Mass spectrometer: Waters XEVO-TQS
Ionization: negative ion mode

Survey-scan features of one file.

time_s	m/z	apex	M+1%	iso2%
415	193.211	3.9e6	-	-
415	71.375	3.7e6	-	-
415	130.534	3.5e6	-	-
415	175.349	3.4e6	-	-
415	264.849	3.1e6	-	-
415	268.562	3.1e6	-	-
415	390.641	3.0e6	-	-
415	175.861	2.9e6	-	-
415	115.488	2.7e6	-	-
415	176.053	2.7e6	-	-
415	193.339	2.5e6	-	-
415	176.886	2.4e6	-	-
415	390.897	2.3e6	-	-
415	175.413	2.1e6	-	-
415	231.431	2.0e6	-	-
415	264.977	1.8e6	-	-
415	217.923	1.6e6	-	-
417	70.479	1.1e7	-	-
417	116.064	6.6e6	-	-
417	214.786	6.2e6	-	-
417	214.658	4.7e6	-	-
417	214.914	4.5e6	-	-
417	214.978	4.3e6	-	-
417	215.170	4.2e6	-	-
417	131.238	3.9e6	-	-
417	215.106	3.7e6	-	-
417	214.530	3.3e6	-	-
417	390.769	2.9e6	-	-
417	309.213	2.8e6	-	-
417	176.822	2.2e6	-	-
417	390.513	2.1e6	-	-
417	254.350	2.0e6	-	-
417	176.758	1.8e6	-	-
417	171.060	1.7e6	-	-
417	309.341	1.6e6	-	-
417	124.003	1.4e6	-	-
417	292.633	1.3e6	-	-
417	232.775	1.3e6	-	-
420	456.959	8.6e6	-	-
420	456.895	7.2e6	-	-
